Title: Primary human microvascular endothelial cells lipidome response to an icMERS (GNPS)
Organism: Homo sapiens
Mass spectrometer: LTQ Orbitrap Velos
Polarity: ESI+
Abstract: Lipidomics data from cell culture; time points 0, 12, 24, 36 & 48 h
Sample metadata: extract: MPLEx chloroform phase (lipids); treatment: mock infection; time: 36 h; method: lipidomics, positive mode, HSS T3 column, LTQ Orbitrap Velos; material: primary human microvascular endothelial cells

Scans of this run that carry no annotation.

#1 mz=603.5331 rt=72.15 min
585.5342; 6 | 547.6140; 4 | 529.5386; 18 | 511.5429; 3 | 367.3713; 2 | 347.3476; 2 | 339.3120; 30 | 337.2991; 2 | 323.2924; 2 | 321.3245; 18 | 319.3202; 2 | 303.3656; 2 | 293.3226; 3 | 265.9372; 3 | 265.2567; 100 | 263.2766; 2 | 247.2569; 27 | 237.2101; 3 | 205.1728; 2 | 191.2220; 2 | 179.2180; 2 | 177.1557; 3 | 165.1649; 5 | 163.1675; 6 | 153.1760; 2 | 149.1441; 9 | 137.1433; 2 | 135.1096; 10

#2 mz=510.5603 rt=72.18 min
510.5601; 32 | 466.5357; 2 | 454.4991; 9 | 436.4884; 2 | 356.3892; 46 | 340.3942; 18 | 339.3861; 2 | 338.3788; 31 | 300.3267; 2 | 286.3112; 1 | 282.3158; 14 | 272.2952; 100 | 268.3002; 1 | 254.2846; 3

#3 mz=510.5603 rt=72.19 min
492.4014; 2 | 478.5479; 2 | 466.5706; 9 | 454.5342; 26 | 356.3957; 100 | 340.4094; 50 | 339.3744; 23 | 338.4138; 80 | 324.3443; 1 | 300.3535; 6 | 282.3327; 18 | 268.3050; 2 | 254.2931; 2

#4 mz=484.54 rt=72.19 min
396.4492; 5 | 395.4435; 3 | 389.3823; 2 | 358.3956; 100 | 357.3923; 76 | 356.3897; 13 | 340.3857; 17 | 339.3821; 14 | 334.7403; 2 | 330.3642; 77 | 329.3612; 90 | 328.3578; 14 | 281.0773; 2 | 244.0443; 2

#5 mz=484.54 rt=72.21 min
395.4831; 2 | 358.4092; 39 | 357.4123; 36 | 356.4327; 6 | 330.3771; 99 | 329.3980; 100

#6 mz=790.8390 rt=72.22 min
773.9417; 27 | 773.0231; 11 | 771.9362; 2 | 755.9109; 100 | 737.9261; 12 | 716.9227; 3 | 697.8035; 3 | 633.8969; 1 | 605.6414; 25

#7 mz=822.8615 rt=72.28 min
805.9332; 20 | 804.9142; 42 | 787.9314; 21 | 786.9100; 4 | 771.9044; 4 | 769.9487; 19 | 764.7444; 8 | 759.8529; 7 | 757.9147; 20 | 755.8845; 8 | 751.9887; 5 | 739.9896; 9 | 734.9485; 6 | 732.0425; 5 | 715.7948; 9 | 681.6931; 4 | 650.8466; 6 | 579.5455; 4 | 577.5431; 43 | 563.6384; 22 | 551.5396; 79 | 550.6719; 6 | 549.5601; 100 | 537.5792; 17 | 535.6335; 6 | 523.5385; 60 | 521.5366; 10 | 184.0790; 6

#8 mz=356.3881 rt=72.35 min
339.4603; 13 | 338.4094; 100

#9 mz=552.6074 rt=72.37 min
535.7020; 35 | 534.7117; 100 | 297.3729; 8

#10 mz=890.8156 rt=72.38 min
873.8949; 18 | 873.2748; 3 | 855.8518; 1 | 645.6040; 2 | 631.6083; 8 | 619.5850; 7 | 617.6071; 30 | 605.5912; 14 | 603.6000; 25 | 593.5338; 1 | 592.3047; 2 | 591.5575; 100 | 589.6509; 8 | 577.5499; 46 | 575.5943; 1 | 565.5676; 2 | 563.5483; 14 | 549.5259; 1 | 535.5374; 3

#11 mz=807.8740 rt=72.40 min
791.8983; 6 | 790.9419; 100 | 773.9641; 15 | 772.9550; 15 | 759.9945; 2 | 756.0566; 2 | 753.7765; 2 | 563.6262; 1 | 549.6099; 1 | 537.6731; 3 | 535.6193; 3 | 521.6161; 1 | 184.1745; 1

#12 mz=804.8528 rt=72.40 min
786.8436; 13 | 753.9135; 2 | 705.6569; 3 | 676.7405; 2 | 656.9605; 2 | 538.6055; 5 | 520.5370; 4 | 488.4390; 3 | 437.1471; 6 | 435.1488; 3 | 425.7762; 2 | 269.2983; 2 | 267.2682; 9 | 258.7642; 2 | 184.8390; 2 | 184.0734; 100 | 145.1427; 2 | 126.1494; 2 | 123.1164; 4 | 109.1005; 5 | 102.9568; 2 | 97.1005; 3 | 95.0854; 5

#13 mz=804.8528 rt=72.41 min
787.9316; 100 | 787.1127; 45 | 786.0530; 11 | 769.9302; 47 | 769.0909; 5 | 751.9825; 7 | 619.6891; 4 | 535.6145; 4 | 520.6750; 4 | 507.4144; 5 | 493.4549; 5 | 479.5238; 4 | 437.4420; 6 | 423.5062; 5 | 409.4650; 6 | 381.3955; 6 | 367.3860; 6 | 353.3297; 7 | 339.3489; 5 | 325.3107; 7 | 311.3057; 7 | 297.3517; 5 | 283.1755; 9 | 269.1437; 6 | 255.2405; 6 | 241.2215; 5 | 227.2576; 6 | 184.0580; 5

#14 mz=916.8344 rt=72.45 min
899.9124; 29 | 899.2678; 3 | 881.8669; 3 | 659.6961; 1 | 645.6434; 5 | 643.6292; 5 | 631.6220; 15 | 629.7006; 3 | 619.5850; 3 | 617.6059; 100 | 615.6920; 3 | 608.6667; 1 | 605.6605; 2 | 603.5834; 57 | 601.5853; 1 | 591.5894; 6 | 589.5714; 14 | 577.5781; 3 | 575.5053; 1 | 561.5376; 2

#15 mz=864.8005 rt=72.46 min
847.8733; 14 | 847.1420; 2 | 829.9773; 1 | 619.6295; 8 | 607.6959; 1 | 605.6107; 30 | 593.5920; 17 | 592.3251; 2 | 591.5941; 100 | 579.5813; 22 | 578.3051; 2 | 577.5727; 72 | 566.2335; 2 | 565.5742; 96 | 563.5824; 40 | 551.5558; 24 | 549.5363; 3 | 537.5823; 13 | 535.5219; 2 | 523.6503; 1 | 509.6036; 3

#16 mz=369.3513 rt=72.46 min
369.3522; 100 | 287.2739; 5 | 273.2581; 4 | 259.2424; 7 | 257.2268; 6 | 247.2423; 4 | 243.2113; 8 | 233.2267; 5 | 229.1953; 4 | 219.2111; 3 | 217.1955; 3 | 215.1799; 8 | 203.1799; 5 | 201.1642; 4 | 189.1641; 6 | 175.1484; 8 | 163.1485; 4 | 161.1328; 18 | 149.1328; 7 | 147.1172; 21 | 135.1171; 13 | 133.1014; 4 | 123.1170; 6 | 121.1014; 4 | 109.1012; 10 | 107.0856; 3 | 97.1011; 3 | 95.0854; 7

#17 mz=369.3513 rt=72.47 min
313.3509; 16 | 299.3134; 11 | 287.2972; 61 | 285.3057; 12 | 273.3062; 38 | 259.2868; 57 | 257.2653; 50 | 247.2611; 27 | 245.2747; 14 | 243.2739; 100 | 233.2404; 56 | 219.2234; 24 | 217.2010; 20 | 215.2113; 38 | 205.2180; 17 | 203.2137; 44 | 201.1950; 17 | 189.1921; 43 | 179.2090; 15 | 175.1701; 35 | 165.1774; 12 | 163.1635; 15 | 161.1688; 58 | 149.1553; 26 | 147.1357; 49 | 135.1200; 46 | 109.1311; 12 | 95.1283; 12

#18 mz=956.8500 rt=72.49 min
939.8974; 100 | 938.9002; 41 | 921.9292; 11 | 921.0284; 4 | 685.7877; 2 | 683.6384; 4 | 682.6597; 4 | 659.7352; 2 | 658.6544; 2 | 657.6492; 23 | 656.6660; 28 | 655.6746; 20 | 654.6398; 11 | 653.6929; 4 | 633.6373; 4 | 632.6472; 5 | 631.6559; 4 | 630.6249; 3 | 629.6387; 5 | 628.6212; 5 | 627.6460; 2 | 607.6111; 11 | 606.6027; 16 | 605.6041; 18 | 604.6109; 16 | 603.6350; 7 | 578.5837; 2 | 315.3026; 2

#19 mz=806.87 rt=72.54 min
789.9277; 100 | 789.0958; 36 | 788.0022; 7 | 771.8934; 88 | 770.1629; 1 | 753.8701; 28 | 751.6623; 1 | 743.9935; 2 | 731.8866; 8 | 731.1202; 3 | 727.9409; 1 | 705.7169; 1 | 621.7030; 2 | 608.7975; 4 | 563.6415; 2 | 549.6309; 2 | 547.6694; 1 | 535.5405; 6 | 521.3176; 1 | 509.6042; 2 | 507.5519; 2 | 446.4752; 2 | 437.3929; 2 | 339.4091; 1 | 269.2720; 2 | 217.2593; 1 | 207.2377; 1 | 183.2317; 2

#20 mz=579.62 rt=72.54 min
579.6283; 100 | 562.6310; 10 | 561.6165; 1 | 560.6146; 3 | 548.6136; 1 | 352.3949; 5 | 328.3579; 1 | 325.3670; 1 | 324.3634; 12 | 311.3510; 1 | 310.3475; 4 | 300.3269; 1 | 297.3351; 1 | 296.3318; 13 | 283.3198; 1 | 282.3163; 7 | 268.3005; 7 | 255.2884; 1 | 254.2850; 5 | 95.0856; 1

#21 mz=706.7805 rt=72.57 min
689.8665; 100 | 689.0621; 24 | 688.1827; 7 | 672.8148; 2 | 671.8550; 4 | 670.7642; 2 | 650.8394; 2 | 646.7783; 2 | 576.6901; 2 | 382.4278; 1 | 370.4078; 3 | 356.3975; 12 | 340.2959; 4 | 282.3245; 1 | 225.2342; 1 | 197.1971; 1 | 195.2320; 1 | 184.0665; 3 | 181.2168; 2 | 169.1340; 1 | 153.1913; 3 | 141.0989; 2

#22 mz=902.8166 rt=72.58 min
885.9263; 38 | 885.2350; 7 | 884.0839; 2 | 867.8965; 8 | 633.6609; 4 | 631.6196; 7 | 629.6058; 20 | 607.6273; 1 | 605.5768; 17 | 604.3545; 2 | 603.5683; 100 | 601.5995; 26 | 580.4080; 2 | 579.5765; 94 | 577.5976; 6 | 575.5390; 5 | 551.5381; 3 | 341.4180; 2 | 313.2915; 2 | 289.2465; 6 | 271.2508; 3

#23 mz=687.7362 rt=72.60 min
669.7810; 100 | 631.8489; 14 | 617.7395; 13 | 603.6796; 14 | 589.6782; 11 | 575.7341; 10 | 561.6285; 12 | 547.6423; 12 | 533.6609; 11 | 519.5455; 12 | 505.5765; 11 | 491.5600; 11 | 477.5078; 14 | 463.4586; 12 | 449.4984; 8 | 435.4370; 11 | 421.4657; 9 | 407.4394; 7 | 393.3596; 9 | 379.4327; 8 | 365.4065; 6 | 351.3213; 7 | 337.3227; 7 | 323.3439; 5 | 309.3274; 7 | 207.2552; 5 | 165.1558; 7 | 151.1408; 4

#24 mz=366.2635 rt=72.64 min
366.2627; 23 | 254.0229; 6 | 212.1041; 7 | 197.0596; 100 | 102.9306; 8

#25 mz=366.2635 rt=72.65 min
363.8375; 6 | 358.2135; 13 | 340.2182; 25 | 334.3652; 13 | 331.2350; 26 | 325.3026; 7 | 322.3423; 11 | 320.3434; 19 | 310.1573; 24 | 309.1255; 100 | 306.2062; 13 | 296.3688; 16 | 293.2752; 9 | 288.1843; 7 | 280.2053; 9 | 262.2389; 13 | 256.2689; 6 | 254.3214; 12 | 240.2469; 4 | 218.2300; 5 | 200.0887; 5 | 198.2381; 5 | 197.2232; 12 | 185.0729; 6 | 177.1122; 12 | 119.1511; 4 | 115.1518; 7 | 103.0972; 6

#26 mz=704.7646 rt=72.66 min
687.7710; 100 | 686.8182; 37 | 686.1554; 7 | 676.8206; 2 | 674.6935; 2 | 669.7315; 12 | 668.7026; 4 | 658.6702; 3 | 646.7273; 3 | 645.6719; 2 | 644.5816; 2 | 630.8067; 2 | 606.7237; 2 | 579.1808; 3 | 563.6824; 3 | 392.3915; 3 | 380.4334; 6 | 368.3289; 3 | 356.4279; 3 | 341.3358; 2 | 340.3307; 45 | 326.3997; 8 | 320.3900; 2 | 312.3501; 3 | 284.2815; 31 | 256.1575; 2 | 255.3091; 2 | 184.0552; 5

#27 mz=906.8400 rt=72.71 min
889.9244; 35 | 889.0602; 5 | 871.9647; 2 | 661.6797; 10 | 660.6953; 7 | 659.7180; 2 | 635.6747; 7 | 634.6691; 7 | 633.6606; 34 | 632.6867; 25 | 631.6810; 8 | 608.2256; 2 | 607.5928; 100 | 606.6582; 100 | 605.6722; 68 | 604.6798; 39 | 603.6585; 11 | 579.5911; 38 | 578.6091; 43 | 577.6031; 18 | 551.5560; 6 | 550.5770; 6 | 549.7383; 3

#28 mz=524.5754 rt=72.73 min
524.5773; 24 | 506.5661; 1 | 454.4992; 1 | 436.4879; 22 | 394.4416; 3 | 352.3943; 3 | 300.3263; 3 | 296.3314; 2 | 286.3106; 5 | 282.3157; 100 | 272.2953; 2 | 268.3001; 4

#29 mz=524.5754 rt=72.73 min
506.6094; 3 | 437.2365; 2 | 436.5041; 56 | 396.4615; 1 | 394.4373; 4 | 356.4053; 1 | 352.4020; 5 | 310.3637; 3 | 300.3269; 5 | 296.3521; 1 | 286.3287; 9 | 282.3428; 100 | 272.3124; 3 | 268.3112; 1

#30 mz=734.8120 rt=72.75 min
717.9044; 100 | 717.1245; 40 | 716.0302; 6 | 699.9199; 2 | 651.8760; 1 | 650.8609; 6 | 646.9301; 5 | 536.7124; 12 | 506.7369; 1 | 410.4153; 1 | 300.3398; 5 | 239.2413; 2 | 237.2457; 1 | 225.1737; 1 | 211.2466; 2 | 195.2417; 1 | 184.0724; 9 | 183.1992; 3 | 155.0686; 2 | 153.1867; 2 | 139.1659; 2

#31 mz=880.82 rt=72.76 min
863.9077; 16 | 863.1107; 4 | 861.9991; 1 | 635.6697; 8 | 634.6860; 6 | 633.7057; 1 | 609.6841; 2 | 608.6678; 2 | 607.6144; 92 | 606.6857; 70 | 605.7038; 19 | 581.5652; 70 | 580.6098; 67 | 579.6353; 100 | 578.6706; 70 | 577.7123; 21 | 553.5856; 11 | 552.5757; 13 | 551.5992; 14 | 525.5673; 3 | 524.5863; 5 | 523.5337; 1

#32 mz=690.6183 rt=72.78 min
562.9376; 89 | 544.2797; 85 | 500.2422; 86 | 489.7043; 84 | 433.1795; 93 | 289.8712; 100 | 109.1013; 89 | 106.0262; 85

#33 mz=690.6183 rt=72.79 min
673.7230; 22 | 672.7557; 12 | 671.8560; 1 | 536.6478; 1 | 370.2906; 1 | 369.3826; 100 | 367.7947; 2 | 356.4225; 1 | 285.2354; 1

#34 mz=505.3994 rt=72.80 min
496.8365; 97 | 488.3872; 92 | 486.3453; 88 | 477.5052; 55 | 469.3582; 24 | 460.4567; 29 | 446.2607; 51 | 445.5006; 36 | 439.1013; 31 | 429.3928; 98 | 417.2893; 26 | 399.2868; 25 | 392.3560; 27 | 389.6706; 46 | 375.3585; 100 | 347.3771; 29 | 339.2276; 60 | 337.3308; 30 | 330.3771; 25 | 317.2089; 63 | 266.2988; 32 | 243.2088; 24 | 215.1021; 41 | 198.0471; 72 | 178.1114; 43 | 151.1815; 69 | 147.1028; 37 | 109.0925; 23

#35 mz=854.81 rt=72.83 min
836.9689; 5 | 797.0632; 1 | 609.6464; 6 | 608.6537; 5 | 581.5935; 100 | 580.6454; 90 | 579.6347; 25 | 553.5759; 52 | 552.5892; 49 | 551.6036; 18 | 525.5798; 1 | 524.5209; 1

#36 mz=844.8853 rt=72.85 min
828.9547; 100 | 827.9579; 92 | 818.0688; 3 | 814.1243; 5 | 811.9824; 3 | 811.0244; 23 | 809.9289; 19 | 800.0845; 6 | 792.9570; 5 | 789.7859; 11 | 788.0509; 4 | 785.9866; 6 | 771.9348; 5 | 769.9984; 5 | 719.6729; 3 | 690.8433; 3 | 660.7280; 11 | 611.4088; 3 | 593.3272; 5 | 579.7440; 4 | 577.6134; 6 | 561.6774; 5 | 547.6988; 3 | 537.6926; 39 | 536.7677; 5 | 534.7335; 2 | 341.1865; 3 | 309.1278; 3

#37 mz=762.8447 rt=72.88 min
745.9795; 27 | 744.9871; 100 | 594.7629; 6 | 535.7152; 5 | 534.7206; 34 | 507.6636; 10 | 506.6937; 66

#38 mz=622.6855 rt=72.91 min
605.6953; 34 | 604.7327; 100 | 576.7020; 23 | 366.4490; 11 | 356.3881; 7 | 310.3835; 9 | 300.3712; 6 | 296.3372; 8

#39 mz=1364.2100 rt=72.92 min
1347.4830; 60 | 1346.4927; 100 | 1345.5330; 35 | 1328.5175; 36 | 1327.7544; 15 | 1317.4694; 16 | 1306.0901; 36 | 1304.5864; 20 | 1303.8759; 30 | 1302.4825; 13 | 1301.8466; 28 | 1292.3867; 15 | 1276.3074; 30 | 1275.5596; 13 | 1262.3802; 22 | 1260.4520; 12 | 1259.3142; 13 | 1231.2712; 20 | 1172.5562; 23 | 1001.1493; 14 | 781.8472; 26 | 765.7095; 14 | 758.7516; 13 | 753.7285; 31 | 751.7584; 14 | 737.6216; 16 | 709.8969; 14 | 558.5785; 13

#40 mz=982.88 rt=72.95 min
966.6084; 2 | 965.9003; 100 | 947.9012; 16 | 711.7839; 3 | 709.6599; 4 | 687.6553; 2 | 685.6385; 5 | 683.6465; 61 | 681.6908; 3 | 663.7562; 1 | 659.6711; 5 | 657.6196; 5 | 655.5936; 16 | 631.6255; 15 | 629.6406; 4 | 627.5662; 5 | 605.5946; 3 | 603.5687; 27 | 601.5551; 3 | 577.5800; 3 | 575.5456; 2 | 401.3727; 1 | 345.3271; 1 | 339.3208; 2

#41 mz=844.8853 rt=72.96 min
827.9946; 100 | 826.9224; 86 | 813.0328; 4 | 809.9185; 20 | 809.0067; 8 | 802.9647; 3 | 798.8974; 5 | 791.9871; 4 | 790.0168; 2 | 788.8594; 32 | 787.8715; 2 | 786.8549; 8 | 784.9669; 5 | 770.9174; 3 | 766.8514; 2 | 758.9976; 3 | 701.9318; 5 | 659.6321; 22 | 633.2030; 2 | 593.1857; 5 | 590.6151; 2 | 578.7135; 2 | 576.5044; 3 | 548.7851; 2 | 547.4753; 4 | 536.6623; 39 | 504.9371; 2 | 184.0417; 5

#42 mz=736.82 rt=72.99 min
719.8125; 100 | 718.9378; 20 | 717.9686; 5 | 701.5553; 3 | 680.8036; 8 | 676.7244; 1 | 648.8047; 2 | 582.6578; 3 | 498.5018; 1 | 372.3536; 5 | 371.4324; 3 | 357.3711; 3 | 356.3747; 9 | 354.4312; 1 | 338.3283; 1 | 300.3327; 2 | 195.1811; 1 | 184.1347; 2 | 183.2008; 2 | 181.1990; 1 | 169.1962; 2 | 167.1761; 1 | 155.1136; 2 | 153.1105; 1

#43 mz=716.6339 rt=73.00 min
699.7067; 16 | 698.8510; 27 | 697.8164; 13 | 660.8698; 2 | 659.2573; 2 | 646.9227; 3 | 645.8070; 2 | 632.9363; 3 | 631.7701; 3 | 618.8005; 3 | 603.7879; 2 | 590.7026; 3 | 589.8073; 3 | 575.7053; 3 | 560.7759; 4 | 548.5921; 2 | 547.7017; 3 | 534.6425; 2 | 520.6166; 3 | 519.6343; 2 | 505.6901; 3 | 491.7027; 2 | 463.5472; 2 | 449.5277; 3 | 422.4949; 2 | 421.4241; 2 | 369.3864; 100 | 337.3831; 2

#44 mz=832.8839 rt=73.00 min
814.8807; 3 | 758.8484; 2 | 548.5776; 4 | 323.3327; 1 | 267.2685; 3 | 243.1743; 1 | 239.2379; 2 | 185.0765; 2 | 184.0736; 100 | 124.9998; 3

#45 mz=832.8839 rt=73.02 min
815.9462; 22 | 815.0026; 17 | 797.9506; 100 | 797.0018; 5 | 779.9952; 14 | 758.9663; 4 | 739.9231; 2 | 594.7360; 1 | 576.7228; 2 | 566.6835; 2 | 561.6234; 2 | 548.7462; 4 | 184.0893; 7

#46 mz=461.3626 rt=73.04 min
461.3560; 2 | 452.2600; 1 | 444.4341; 4 | 443.4156; 13 | 433.2969; 2 | 429.2223; 1 | 427.4772; 1 | 405.3056; 2 | 403.3122; 2 | 401.1885; 2 | 391.4782; 1 | 377.3564; 1 | 322.3775; 1 | 321.3107; 42 | 320.3482; 2 | 307.7953; 1 | 307.1826; 53 | 303.1298; 100 | 289.1858; 95 | 287.7255; 3 | 167.1098; 5 | 155.1898; 67 | 149.0070; 22 | 141.1161; 83 | 99.1254; 48

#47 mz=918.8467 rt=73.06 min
901.9018; 28 | 901.2584; 6 | 900.0000; 2 | 883.9064; 2 | 687.6183; 1 | 673.6257; 5 | 661.6894; 1 | 659.6020; 20 | 647.6232; 8 | 645.6064; 30 | 633.6264; 19 | 631.5942; 21 | 621.6631; 2 | 619.5660; 100 | 617.6176; 48 | 606.4056; 1 | 605.5642; 67 | 603.5952; 15 | 593.5533; 3 | 591.5696; 67 | 589.5959; 2 | 579.5869; 1 | 577.5255; 16 | 565.5798; 1 | 563.5590; 18 | 549.4991; 2 | 535.4849; 2

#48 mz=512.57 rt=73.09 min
447.9610; 1 | 358.3954; 100 | 357.3922; 94 | 356.3893; 21 | 349.9632; 1 | 340.3855; 3 | 339.3827; 3 | 144.1052; 1

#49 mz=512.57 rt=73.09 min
359.0056; 5 | 358.3737; 100 | 357.4306; 98

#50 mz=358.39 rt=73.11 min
341.0618; 4 | 340.4037; 100

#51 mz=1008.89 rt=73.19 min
992.6770; 1 | 992.0256; 100 | 974.0200; 6 | 737.7942; 2 | 735.7890; 7 | 715.7896; 13 | 711.7965; 1 | 709.7330; 15 | 707.7419; 10 | 687.7695; 12 | 685.7426; 6 | 683.6931; 3 | 681.7021; 7 | 662.7099; 1 | 661.7520; 7 | 659.7209; 12 | 657.6785; 5 | 655.7181; 3 | 653.6740; 18 | 633.6949; 2 | 631.7158; 3 | 629.6923; 3 | 627.6199; 2 | 625.6529; 7 | 605.6261; 5 | 603.6535; 3 | 315.3797; 1
